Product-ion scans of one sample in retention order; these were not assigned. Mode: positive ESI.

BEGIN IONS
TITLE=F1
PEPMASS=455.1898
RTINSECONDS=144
139.0758 9
172.9936 9
181.0898 8
193.0759 7
209.0808 8
217.1119 9
225.0182 8
225.9824 9
228.9116 12
239.0885 100
239.1281 8
240.0920 22
241.1369 8
255.0578 8
257.1115 8
268.1497 8
382.1260 7
427.7603 7
END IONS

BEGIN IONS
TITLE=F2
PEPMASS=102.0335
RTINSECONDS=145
79.0199 34
88.0213 63
89.6677 11
90.5278 56
99.5303 100
100.0317 54
END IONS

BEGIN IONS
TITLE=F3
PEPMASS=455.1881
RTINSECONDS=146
140.0692 11
170.1164 10
181.0470 8
205.0918 9
215.1217 9
229.1504 8
237.1196 8
239.0915 100
239.1225 9
240.0940 25
251.1267 15
255.0578 9
265.1372 8
282.0664 11
298.3303 9
307.1921 8
353.0170 10
368.9818 8
END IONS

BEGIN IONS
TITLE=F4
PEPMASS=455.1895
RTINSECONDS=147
140.0646 8
145.1207 10
152.0335 8
160.1621 11
170.1061 10
200.0921 9
217.1501 8
234.0807 8
239.0901 100
239.1230 8
240.0945 28
241.0976 9
241.1374 19
241.1717 9
366.1958 8
393.4393 11
426.1379 9
452.7093 10
END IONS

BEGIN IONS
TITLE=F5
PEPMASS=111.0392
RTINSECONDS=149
87.0053 34
90.5252 44
98.5120 100
99.5412 52
END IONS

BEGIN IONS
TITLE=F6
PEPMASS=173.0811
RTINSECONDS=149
109.1002 44
114.0938 33
129.0510 44
131.0392 44
131.9762 18
155.1105 42
156.9605 40
158.9017 4
173.0813 100
END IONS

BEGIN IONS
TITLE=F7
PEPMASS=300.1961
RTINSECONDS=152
93.0690 42
123.0806 43
156.1048 65
159.0018 57
189.1386 43
195.1012 100
201.1254 49
204.0141 46
245.1581 45
248.1334 43
250.0724 49
256.0843 46
259.0290 40
277.0375 40
279.1326 48
283.2161 49
285.1296 52
298.1654 46
END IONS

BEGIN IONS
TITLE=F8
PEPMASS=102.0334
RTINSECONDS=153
79.5190 43
88.0236 48
97.0275 52
97.5276 54
99.5318 100
99.5789 8
END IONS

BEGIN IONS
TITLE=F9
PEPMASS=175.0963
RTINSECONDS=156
83.0824 19
111.0797 33
112.0834 22
129.0812 25
129.1004 44
134.1041 20
143.0353 27
157.0832 68
158.0868 75
175.0960 100
END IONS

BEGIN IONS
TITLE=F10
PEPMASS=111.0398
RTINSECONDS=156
87.0007 100
87.0499 25
88.0226 73
97.0304 84
97.9884 33
98.9570 45
99.0164 82
101.0264 24
END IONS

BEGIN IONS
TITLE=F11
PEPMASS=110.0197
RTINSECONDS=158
87.0016 73
88.0188 20
94.0651 100
99.0125 94
99.8846 25
END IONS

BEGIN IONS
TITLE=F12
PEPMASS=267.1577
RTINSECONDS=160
83.0841 22
157.0876 35
189.0923 19
200.1147 21
202.0004 23
204.0853 21
206.0924 17
211.1314 21
213.1162 23
227.1196 20
231.0995 19
231.1198 28
247.9269 20
247.9927 18
248.1273 20
249.1127 100
250.1093 23
267.1561 83
END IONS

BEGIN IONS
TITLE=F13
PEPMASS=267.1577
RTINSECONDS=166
125.1001 15
155.0880 14
156.1668 18
159.1171 15
161.1093 20
171.0822 21
189.0537 15
189.0909 21
191.1079 21
195.1289 15
201.0181 14
219.0985 18
231.1416 15
249.0712 16
249.1119 100
250.1173 22
251.1963 23
267.1557 55
END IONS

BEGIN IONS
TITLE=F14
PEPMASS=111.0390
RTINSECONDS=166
78.0034 100
87.0033 93
96.0108 84
END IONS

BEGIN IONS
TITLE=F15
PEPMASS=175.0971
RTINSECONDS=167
83.0859 48
87.0813 72
114.9725 36
125.0024 56
139.0711 33
156.1371 56
157.0878 100
158.0037 52
173.1008 71
END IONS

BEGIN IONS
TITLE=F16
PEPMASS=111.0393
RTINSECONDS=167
79.0163 73
87.0033 97
97.0323 79
99.0127 100
111.0398 50
END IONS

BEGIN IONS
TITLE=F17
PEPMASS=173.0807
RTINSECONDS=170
101.0224 10
101.0623 15
109.0794 17
111.0472 28
127.1139 9
132.0013 16
139.0759 13
148.9823 16
154.0912 14
155.0737 24
155.1105 14
155.1303 11
173.0824 100
END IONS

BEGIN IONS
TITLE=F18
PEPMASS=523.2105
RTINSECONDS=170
137.0595 5
165.0520 5
169.0457 16
170.0491 6
177.1134 4
204.0796 5
219.1025 11
220.0694 26
238.0783 38
239.0862 10
289.1002 7
307.1128 100
308.1171 17
308.2000 5
309.1159 7
349.1025 5
507.9715 5
520.3285 7
END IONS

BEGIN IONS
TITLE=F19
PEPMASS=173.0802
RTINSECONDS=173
91.0510 13
104.8686 10
109.0981 10
110.1054 18
111.0437 14
127.0713 10
129.0578 13
130.0489 18
132.0013 11
133.0953 12
150.0180 21
153.9589 13
154.0575 17
155.0685 14
173.0781 100
END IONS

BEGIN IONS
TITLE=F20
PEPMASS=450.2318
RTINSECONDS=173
129.0555 50
173.0814 87
181.0484 50
181.0871 51
186.1270 78
197.0973 53
217.1065 92
219.1084 50
233.0872 46
233.1266 51
234.1292 100
267.1155 48
267.1533 57
277.1931 51
347.1486 49
359.1541 50
406.7036 58
427.9948 70
END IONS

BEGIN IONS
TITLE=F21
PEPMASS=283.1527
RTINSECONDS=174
93.0806 87
99.0417 74
111.0482 71
122.0331 83
127.0803 83
147.0767 75
154.1292 80
159.0772 67
171.1423 82
183.1049 75
183.2202 70
189.0923 100
207.1010 86
239.1538 77
262.0969 70
265.0662 65
265.1406 75
281.1392 81
END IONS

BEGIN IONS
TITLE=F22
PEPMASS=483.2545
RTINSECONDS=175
125.0959 26
151.0376 25
156.0776 31
175.0971 31
181.0486 97
182.0516 38
265.1398 26
265.1474 28
266.7746 26
267.1546 100
268.0880 26
270.1327 27
341.1917 31
385.1985 30
444.2182 26
469.1835 28
481.2750 25
481.7148 28
END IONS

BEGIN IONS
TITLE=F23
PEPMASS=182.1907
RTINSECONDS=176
109.0981 13
113.8455 14
125.0336 11
141.0261 13
142.0242 10
147.0815 11
149.0408 11
152.0679 19
156.0453 13
156.1447 10
158.9844 14
159.9675 19
160.9733 13
163.0888 12
165.0954 18
167.0553 14
177.9814 10
182.1925 100
END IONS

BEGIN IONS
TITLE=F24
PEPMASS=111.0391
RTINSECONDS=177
95.0898 37
98.5117 100
98.8107 18
99.0143 23
99.5313 32
107.5165 38
END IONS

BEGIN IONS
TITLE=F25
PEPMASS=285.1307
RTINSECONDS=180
97.0657 9
101.0643 12
107.0871 9
113.0642 11
144.0331 9
165.1006 11
166.0983 12
175.9451 13
185.1114 9
229.1223 11
229.2005 12
233.1631 14
249.1197 13
254.0018 9
266.1840 9
267.1678 9
269.1369 15
285.1310 100
END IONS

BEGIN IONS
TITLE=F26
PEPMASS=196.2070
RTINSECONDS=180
89.0589 11
113.9219 3
114.1309 24
142.0953 5
150.0984 8
151.0742 13
151.1084 11
155.1031 11
171.9572 11
177.0940 4
196.2076 100
END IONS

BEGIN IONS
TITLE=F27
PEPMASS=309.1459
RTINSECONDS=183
83.0533 17
99.0796 16
101.0583 16
107.0953 17
125.0959 19
137.0576 16
139.0503 16
140.0505 17
153.0894 27
163.1116 18
181.1220 19
237.0893 20
275.1931 16
289.0843 20
289.1586 20
292.1139 18
307.1470 20
309.1453 100
END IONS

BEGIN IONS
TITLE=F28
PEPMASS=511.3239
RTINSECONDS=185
119.1016 15
167.0810 18
181.0474 61
185.0897 15
203.0925 16
244.1321 16
261.0744 16
267.1197 14
267.1557 100
267.7495 15
268.1572 52
283.1334 20
285.1291 16
303.0911 14
357.2129 17
406.6637 18
440.2842 21
509.2855 17
END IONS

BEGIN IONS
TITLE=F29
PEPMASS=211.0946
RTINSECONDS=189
97.0676 22
100.0874 22
105.0316 16
109.0648 15
133.0930 24
149.0625 33
150.0691 24
151.0790 19
163.0659 19
167.0706 18
167.1107 21
179.0650 18
192.0974 15
193.0810 18
193.1182 17
193.1569 15
195.1228 31
211.0936 100
END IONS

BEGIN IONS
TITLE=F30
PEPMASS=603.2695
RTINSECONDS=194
183.0722 9
191.0683 11
197.1392 9
211.0273 10
227.0555 25
228.0633 15
245.0747 27
263.0804 24
264.0844 11
299.1343 11
319.1067 10
330.0947 9
368.2109 9
413.1838 9
415.0488 10
415.1632 100
417.1726 17
452.1215 9
END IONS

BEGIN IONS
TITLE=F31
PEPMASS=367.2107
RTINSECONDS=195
111.0419 16
125.0914 14
132.0995 13
152.0629 14
153.0928 16
155.0708 20
165.0908 14
171.9858 20
207.1009 15
214.0181 15
251.1236 13
267.1534 15
309.0381 14
332.2255 15
365.1443 15
365.1693 17
365.2003 19
367.2123 100
END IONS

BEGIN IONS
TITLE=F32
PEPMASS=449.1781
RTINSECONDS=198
95.0491 14
107.0871 16
110.0762 15
120.0799 14
133.0563 14
190.1243 13
233.0807 100
233.1134 14
237.1107 13
239.0878 30
240.0888 16
253.1407 25
300.1805 13
318.0884 14
333.1466 14
348.0336 15
356.6683 16
380.2128 15
END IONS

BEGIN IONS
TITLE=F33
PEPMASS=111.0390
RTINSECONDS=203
87.0052 42
88.0237 100
89.0232 11
96.0069 45
END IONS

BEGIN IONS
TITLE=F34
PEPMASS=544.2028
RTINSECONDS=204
128.0839 45
181.0491 100
181.0790 56
184.0714 57
216.1346 43
217.0679 45
281.2089 57
283.0822 43
301.1558 44
304.9175 48
315.1451 48
328.1722 44
337.1103 73
343.1028 86
451.4916 46
459.2164 43
502.2879 49
541.1703 52
END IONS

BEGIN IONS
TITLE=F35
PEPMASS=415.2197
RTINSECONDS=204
95.0607 9
121.9715 8
172.0927 8
177.0992 8
193.0877 7
205.1326 16
207.1409 8
233.0446 8
233.0776 100
234.0827 27
239.1198 8
244.1350 7
271.1364 10
297.1330 7
373.0905 7
377.2776 7
382.2191 8
413.1998 7
END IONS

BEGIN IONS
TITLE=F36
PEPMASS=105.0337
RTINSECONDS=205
91.8819 20
105.0327 100
END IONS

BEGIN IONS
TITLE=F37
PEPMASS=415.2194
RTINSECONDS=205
98.9352 17
159.1022 18
183.0937 16
221.0371 16
223.0960 16
233.0795 100
234.0788 15
263.0955 16
299.1894 19
303.0876 15
309.1674 16
315.1277 17
320.0947 20
363.1947 19
365.2074 24
396.2875 16
397.2022 15
413.2118 19
END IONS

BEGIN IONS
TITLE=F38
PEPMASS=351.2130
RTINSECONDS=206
103.0748 20
147.0815 17
163.0711 14
167.1170 16
205.1233 16
217.1151 17
223.1585 18
235.0876 15
235.1679 14
245.1988 14
247.1107 14
277.3456 15
307.1924 13
310.0596 19
333.1738 14
333.2039 22
334.2943 13
351.2132 100
END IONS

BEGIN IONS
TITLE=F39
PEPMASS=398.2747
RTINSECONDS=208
87.0535 33
121.1015 33
125.0647 34
147.1059 36
155.1105 47
173.1130 34
183.1018 64
187.1128 37
206.1494 37
222.1202 34
231.0823 38
255.0991 37
261.1097 33
380.2422 40
381.2458 35
381.2833 33
396.2083 34
398.2790 100
END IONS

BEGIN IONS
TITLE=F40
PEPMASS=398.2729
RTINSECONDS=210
103.0752 29
147.0995 31
167.1194 34
176.1006 29
179.1262 29
181.1219 31
197.0805 28
227.0925 30
282.0965 28
301.1870 33
305.0961 30
319.0889 30
325.2224 30
330.1091 33
340.1385 30
381.1823 30
381.2871 31
398.2720 100
END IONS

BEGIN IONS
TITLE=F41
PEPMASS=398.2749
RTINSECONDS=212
89.0570 37
99.0440 29
103.0747 51
147.1019 29
173.1139 41
199.0698 27
208.1006 29
209.9630 29
219.0789 29
219.1466 31
229.1342 28
269.0555 33
355.1493 28
365.2073 32
378.1494 28
378.2770 30
396.2184 28
398.2782 100
END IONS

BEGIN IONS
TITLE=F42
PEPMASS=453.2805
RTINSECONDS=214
127.0713 18
173.0825 25
201.1339 16
206.1122 18
217.1121 16
217.1441 20
233.1114 18
239.0887 64
269.1761 18
283.1927 16
309.0765 16
334.1704 16
375.2017 23
417.2102 18
440.4759 21
451.2302 23
451.2667 43
453.2841 100
END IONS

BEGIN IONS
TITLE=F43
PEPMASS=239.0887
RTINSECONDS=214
99.1132 13
100.0834 23
113.0684 21
123.0432 13
136.0818 18
159.1072 5
163.0728 38
177.1284 27
179.1182 10
186.0917 25
194.0863 25
197.1112 14
203.1377 20
239.0892 100
END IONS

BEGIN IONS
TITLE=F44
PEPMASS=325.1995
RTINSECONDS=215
95.0762 51
129.0533 41
141.0898 48
191.1040 58
208.1350 41
211.0937 48
211.1342 45
223.1256 51
233.1570 41
261.1482 45
266.1903 41
283.1492 42
289.1739 74
306.1338 49
309.1746 41
309.2061 74
311.1875 48
323.1461 100
END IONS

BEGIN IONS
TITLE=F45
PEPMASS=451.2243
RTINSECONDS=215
107.0459 53
123.0828 65
134.0741 53
157.0800 60
164.0472 60
165.0903 59
166.0700 59
167.0706 59
217.1079 74
237.1412 72
303.1602 59
310.1469 64
397.2129 57
402.2019 58
402.4611 65
407.0404 64
449.1337 59
451.2296 100
END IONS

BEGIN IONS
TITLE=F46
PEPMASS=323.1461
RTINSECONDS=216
99.0836 12
105.0642 11
112.8782 15
153.0500 12
155.1080 12
163.1167 12
167.1066 14
183.1045 15
247.1731 13
258.1851 12
261.1161 14
281.1158 13
285.2472 14
307.1434 12
307.1789 13
308.3605 14
321.0628 12
323.1457 100
END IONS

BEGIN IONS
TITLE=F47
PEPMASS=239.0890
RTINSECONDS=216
81.0670 24
107.0891 20
109.0898 31
121.0644 27
141.0946 20
163.0304 23
163.0733 23
176.9565 23
196.1245 28
207.1410 22
218.0797 19
221.1228 19
222.0825 30
223.1198 25
226.0064 23
228.0793 28
229.0560 37
239.0892 100
END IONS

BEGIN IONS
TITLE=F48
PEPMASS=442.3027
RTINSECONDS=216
103.0739 45
109.0607 43
117.0882 40
178.1618 58
179.1076 39
203.0641 38
203.1038 37
212.1667 41
215.0635 37
217.1003 43
271.1596 38
295.1900 46
352.2071 45
367.1132 41
376.9906 52
407.2411 39
425.3053 42
442.3033 100
END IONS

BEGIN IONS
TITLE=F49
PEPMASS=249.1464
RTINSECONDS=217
105.0744 28
123.0775 19
145.1040 16
149.1015 16
159.1148 21
162.0648 24
163.0711 16
167.1119 23
169.1198 16
203.1917 27
229.0321 20
229.1043 26
231.1036 20
231.1736 17
232.1371 24
233.1571 15
237.0955 31
249.1447 100
END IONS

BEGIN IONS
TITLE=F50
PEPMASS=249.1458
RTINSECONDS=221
113.0579 22
141.0899 29
149.1283 24
151.0767 25
161.0440 31
163.0761 31
185.1195 21
190.1216 22
197.0807 16
220.0217 30
228.1124 25
229.1073 38
232.0777 20
233.1019 27
237.1261 27
247.0607 26
247.0888 16
249.1487 100
END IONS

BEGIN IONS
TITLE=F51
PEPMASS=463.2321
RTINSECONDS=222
107.0488 58
123.0463 38
128.0661 36
132.0584 34
147.0791 36
181.1301 51
197.0583 33
213.1292 37
261.1227 36
283.1711 100
295.1487 37
307.1680 58
319.1655 49
373.1746 48
403.2014 36
405.1538 35
461.2597 66
463.2276 55
END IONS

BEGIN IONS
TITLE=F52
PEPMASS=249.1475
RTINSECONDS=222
99.0480 36
113.0663 56
115.0727 37
123.1138 50
125.0559 34
155.1105 46
166.9269 36
176.0770 34
179.1024 34
205.1545 39
229.0170 42
231.0643 42
231.1550 48
233.1753 35
237.0894 37
245.0680 36
247.0826 39
249.1441 100
END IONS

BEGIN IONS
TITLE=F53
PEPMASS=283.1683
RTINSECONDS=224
107.0478 65
134.0672 36
145.0967 47
147.0790 37
208.1838 47
214.0850 35
221.0371 50
225.1077 35
247.0981 37
247.1685 34
248.0709 39
261.1290 44
265.1405 44
265.2117 71
267.1058 38
267.1599 34
281.1657 43
283.1646 100
END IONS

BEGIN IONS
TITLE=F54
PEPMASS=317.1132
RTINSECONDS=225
95.0859 55
99.0450 58
118.0668 61
121.0709 54
123.0851 59
137.0599 57
137.0948 50
143.0661 59
148.0788 51
165.0213 43
175.1109 61
181.0764 46
201.0042 48
209.0452 49
241.0451 57
281.1663 47
283.1886 100
284.1911 50
END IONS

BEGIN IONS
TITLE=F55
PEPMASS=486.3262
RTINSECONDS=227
89.0625 12
103.0745 13
104.0768 12
123.0828 14
129.0897 26
147.1030 13
149.0916 12
151.0716 13
164.1541 13
198.1031 12
268.1723 12
278.1104 14
319.1881 12
379.6660 15
417.2546 13
469.3014 16
483.2531 14
486.3245 100
END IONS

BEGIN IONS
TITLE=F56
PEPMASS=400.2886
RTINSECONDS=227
110.0698 32
127.0421 33
142.0832 36
161.0639 35
171.1004 33
175.1311 43
205.0831 32
247.0885 36
260.9874 37
283.1959 40
293.1576 32
313.1718 36
330.1089 56
347.2377 37
365.1961 55
367.2091 53
385.2643 32
400.2917 100
END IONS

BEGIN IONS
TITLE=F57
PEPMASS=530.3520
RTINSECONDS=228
80.0552 59
103.0770 54
129.0938 54
147.1030 47
148.0860 48
151.0765 46
163.1064 52
191.1478 97
219.1788 46
235.1584 48
307.0630 53
369.1496 43
469.2389 44
479.3286 49
496.2910 56
513.3212 50
528.3605 48
530.3513 100
END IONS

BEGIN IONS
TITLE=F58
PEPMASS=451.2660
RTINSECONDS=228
107.0828 35
151.1058 35
210.1098 39
213.1173 37
229.1130 40
231.1193 35
238.1033 37
245.1429 56
247.0854 45
249.1144 38
278.0607 43
292.1626 39
331.9680 36
413.2280 36
414.2469 36
423.1062 40
435.2343 49
451.2650 100
END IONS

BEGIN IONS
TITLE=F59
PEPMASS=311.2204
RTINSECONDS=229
104.0863 41
107.0838 43
120.0820 46
129.0510 42
143.1092 45
147.1027 100
151.1102 40
165.1235 66
194.1638 38
194.8958 38
199.0922 44
249.0863 40
253.0964 52
276.1944 40
291.2039 38
294.1968 38
295.1865 66
311.2238 48
END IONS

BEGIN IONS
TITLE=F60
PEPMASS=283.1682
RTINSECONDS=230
83.0842 55
105.0683 49
107.0505 100
107.0830 61
129.0872 51
137.1345 55
160.9910 63
163.1193 68
165.0853 54
170.9889 45
176.1113 55
179.0652 57
183.1000 61
189.1306 46
189.1537 52
194.0975 46
199.1176 50
265.1644 63
END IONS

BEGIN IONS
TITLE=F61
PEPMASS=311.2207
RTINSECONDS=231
99.0764 75
107.0861 70
109.1002 41
124.0818 39
125.0966 63
141.1301 38
143.1066 39
155.1088 96
179.1042 59
186.1325 42
189.1295 43
193.1612 96
201.1509 40
211.1696 100
275.2143 42
293.2165 93
294.2141 63
311.2246 98
END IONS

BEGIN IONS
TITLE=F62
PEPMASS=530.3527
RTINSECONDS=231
103.0728 86
137.0973 77
163.1159 42
189.1224 45
223.0694 47
236.0956 46
247.1607 42
256.1036 42
265.1860 44
304.1338 41
305.1748 44
367.1248 42
422.2444 44
470.4849 51
475.3397 49
521.6519 51
528.3339 47
530.3553 100
END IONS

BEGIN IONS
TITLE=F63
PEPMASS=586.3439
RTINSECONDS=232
101.0783 32
109.1023 42
125.0603 33
155.0652 54
164.0448 35
171.1189 42
173.0783 36
208.1351 34
217.1130 37
256.0972 34
270.1393 34
294.0982 35
305.1624 38
349.1919 35
481.2656 35
500.7703 34
537.1666 35
586.3422 100
END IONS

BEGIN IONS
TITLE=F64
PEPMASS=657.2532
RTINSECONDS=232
133.0633 52
181.0484 100
201.1312 55
243.1331 58
247.2138 53
268.1499 56
297.1779 60
309.0872 54
309.2270 69
311.1772 65
339.1935 53
348.1821 65
352.1028 56
385.2571 53
471.4729 63
480.2369 53
485.2117 58
654.3377 53
END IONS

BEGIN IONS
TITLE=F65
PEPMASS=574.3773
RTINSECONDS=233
85.0747 15
87.0443 17
147.1021 24
167.1041 14
173.1140 14
177.1152 15
185.0898 14
187.1346 16
197.0779 15
200.1794 14
272.0901 15
279.1162 14
313.1933 15
337.1827 15
381.2330 14
528.1785 17
564.8030 15
574.3766 100
END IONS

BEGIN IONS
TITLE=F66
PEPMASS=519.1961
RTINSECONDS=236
95.0492 15
95.0860 20
118.0864 15
127.1051 15
134.0881 15
155.1032 15
157.0802 15
173.0854 17
241.1102 18
251.0956 16
267.1029 17
299.1003 16
317.1569 18
360.1499 15
361.0937 15
399.6668 15
481.0522 17
519.1946 100
END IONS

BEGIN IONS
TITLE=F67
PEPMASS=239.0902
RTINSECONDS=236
95.0492 26
97.0285 20
99.0421 25
111.1028 16
123.0830 19
125.0604 16
139.1235 26
163.0789 22
175.0920 14
186.0621 22
193.0853 14
195.1182 19
203.0700 21
205.1205 16
213.0859 17
227.0599 19
229.0473 33
239.0894 100
END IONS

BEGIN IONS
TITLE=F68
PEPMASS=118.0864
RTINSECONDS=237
98.9570 22
118.0862 100
END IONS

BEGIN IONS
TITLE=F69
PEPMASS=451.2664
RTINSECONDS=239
97.0657 28
107.0851 29
109.0255 27
114.0960 28
156.0976 30
181.1301 27
183.1181 27
199.1008 30
245.1389 48
251.1559 31
252.1664 27
343.1408 28
407.2053 29
413.1906 28
418.2345 28
430.2890 28
449.2451 62
451.2664 100
END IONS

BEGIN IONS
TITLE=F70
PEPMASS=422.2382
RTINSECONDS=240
97.1010 100
125.0996 83
165.1255 55
171.1008 60
172.1321 49
195.0971 48
217.1064 47
227.0899 45
237.1110 51
266.2978 45
345.1325 50
368.2153 46
369.1810 71
387.2073 92
388.2032 74
405.3183 53
411.1907 53
419.2436 61
END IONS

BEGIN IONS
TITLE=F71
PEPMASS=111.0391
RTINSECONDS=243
96.0090 86
97.0109 100
99.1272 34
102.8771 24
END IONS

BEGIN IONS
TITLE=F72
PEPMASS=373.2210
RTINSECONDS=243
123.0829 67
125.1031 76
143.0995 58
153.0929 64
169.0836 60
171.1033 62
195.8324 78
221.0816 79
231.0462 64
265.1439 58
277.1768 59
280.1368 73
291.2007 66
302.1747 62
348.8278 60
353.2377 100
358.1530 64
371.2047 58
END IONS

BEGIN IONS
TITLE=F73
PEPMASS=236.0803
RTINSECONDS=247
144.9532 20
145.0202 12
155.0721 17
157.0727 21
172.0538 16
173.0513 19
173.1068 21
181.0632 22
185.0100 19
185.0492 15
185.0736 24
186.0186 16
193.1239 15
195.1172 22
218.1062 16
223.0516 19
223.0753 29
236.0808 100
END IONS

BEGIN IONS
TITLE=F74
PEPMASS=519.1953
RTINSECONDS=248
147.1033 6
155.0660 5
177.1127 7
187.0966 6
199.0993 5
211.1228 7
251.0905 6
268.0816 7
281.0593 6
285.1803 8
292.0937 5
383.1180 5
386.2099 5
424.1626 6
482.2256 5
517.1484 14
517.2609 5
519.1959 100
END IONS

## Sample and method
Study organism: Homo sapiens
MS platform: maXis
Preparation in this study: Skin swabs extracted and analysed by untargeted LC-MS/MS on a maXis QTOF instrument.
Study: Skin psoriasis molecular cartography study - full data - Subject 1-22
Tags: Skin, Psoriasis
